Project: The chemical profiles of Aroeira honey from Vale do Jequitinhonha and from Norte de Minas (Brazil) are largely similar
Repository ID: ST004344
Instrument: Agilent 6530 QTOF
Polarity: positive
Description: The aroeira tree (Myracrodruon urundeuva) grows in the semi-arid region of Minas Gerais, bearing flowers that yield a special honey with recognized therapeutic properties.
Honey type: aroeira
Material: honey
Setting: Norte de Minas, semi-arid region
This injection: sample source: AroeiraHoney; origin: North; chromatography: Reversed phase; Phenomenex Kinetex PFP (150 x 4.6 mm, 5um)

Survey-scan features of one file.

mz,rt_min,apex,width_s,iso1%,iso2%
365.186,10.90,1.1e3,3,-,-
253.102,10.91,1.5e3,7,-,-
175.005,10.91,1.4e3,4,-,-
307.106,10.91,1.3e3,3,-,-
167.104,10.91,1.2e3,5,-,-
356.177,10.91,9.7e2,8,-,-
504.302,10.92,1.4e3,5,-,-
223.064,10.92,1.3e3,10,-,-
334.155,10.92,1.0e3,9,-,-
217.047,10.92,1.6e3,8,-,-
193.049,10.92,1.0e3,15,-,-
613.340,10.93,4.2e3,4,31,-
369.152,10.93,3.1e3,5,-,-
327.143,10.93,2.5e3,9,-,-
389.148,10.93,2.4e3,5,-,-
318.164,10.93,2.2e3,5,-,-
309.128,10.93,1.7e3,18,-,-
137.059,10.93,1.5e3,17,-,-
401.178,10.93,1.4e3,4,-,-
293.125,10.93,1.4e3,5,-,-
305.155,10.93,1.4e3,16,-,-
326.147,10.93,1.2e3,4,-,-
186.148,10.94,1.6e3,23,-,-
414.270,10.94,1.5e3,46,-,-
284.126,10.94,1.2e3,3,-,-
285.123,10.95,1.4e3,8,-,-
163.074,10.95,1.1e3,4,-,-
109.028,10.95,1.0e3,19,-,-
316.159,10.95,9.6e2,8,-,-
365.102,10.96,2.6e3,4,-,-
109.071,10.96,1.7e3,6,-,-
203.104,10.96,1.5e3,5,-,-
344.136,10.96,1.4e3,4,-,-
376.083,10.96,1.3e3,5,-,-
137.964,10.96,1.3e3,5,-,-
110.070,10.96,1.2e3,13,-,-
162.110,10.96,1.1e3,8,-,-
399.146,10.96,1.1e3,11,-,-
353.302,10.96,1.1e3,22,-,-
125.061,10.96,1.0e3,5,-,-
325.157,10.96,1.0e3,6,-,-
285.129,10.96,9.7e2,5,-,-
325.103,10.97,3.4e3,3,-,-
393.297,10.97,1.9e3,62,-,-
175.115,10.97,1.4e3,7,-,-
227.107,10.97,1.3e3,8,-,-
287.145,10.97,1.3e3,7,-,-
233.116,10.97,1.3e3,6,-,-
360.113,10.97,1.2e3,3,-,-
177.091,10.97,1.2e3,6,-,-
283.115,10.97,1.2e3,7,-,-
477.821,10.97,1.2e3,27,-,-
153.138,10.97,1.1e3,5,-,-
179.105,10.97,1.1e3,5,-,-
111.086,10.97,1.1e3,5,-,-
205.087,10.98,1.6e3,5,-,-
256.105,10.98,1.4e3,4,-,-
234.148,10.98,1.3e3,10,-,-
241.069,10.98,1.2e3,8,-,-
159.062,10.98,9.7e2,4,-,-
167.067,10.98,9.6e2,4,-,-
280.153,10.98,1.4e3,4,-,-
239.089,10.98,1.3e3,10,-,-
348.085,10.98,1.2e3,13,-,-
149.094,10.98,1.2e3,10,-,-
239.123,10.98,1.0e3,6,-,-
475.325,10.99,1.6e3,4,-,-
135.080,10.99,1.3e3,17,-,-
373.182,10.99,1.0e3,8,-,-
241.111,10.99,9.6e2,5,-,-
321.129,11.00,3.2e3,6,-,-
333.154,11.00,3.0e3,4,-,-
453.347,11.00,1.4e3,6,-,-
261.131,11.00,1.3e3,5,-,-
313.175,11.00,1.1e3,8,-,-
261.045,11.00,9.8e2,11,-,-
150.126,11.01,1.6e3,5,-,-
342.169,11.01,1.6e3,5,-,-
131.084,11.01,1.4e3,6,-,-
453.339,11.01,1.3e3,5,-,-
179.071,11.01,1.2e3,6,-,-
163.115,11.01,1.2e3,6,-,-
129.070,11.02,3.2e3,6,-,-
355.173,11.02,2.8e3,5,-,-
233.078,11.02,2.8e3,5,-,-
147.080,11.02,2.4e3,5,-,-
100.956,11.02,2.0e3,31,-,-
365.105,11.02,1.6e3,5,-,-
376.128,11.02,1.2e3,4,-,-
140.985,11.02,9.9e2,9,-,-
255.061,11.03,1.9e3,5,-,-
281.135,11.03,1.5e3,7,-,-
217.107,11.03,1.5e3,15,-,-
350.102,11.03,1.3e3,19,-,-
507.214,11.03,1.2e3,4,-,-
173.085,11.03,1.2e3,5,-,-
143.059,11.03,1.1e3,10,-,-
279.157,11.03,1.1e3,2,-,-
133.102,11.03,1.1e3,4,-,-
144.045,11.03,1.4e3,6,-,-
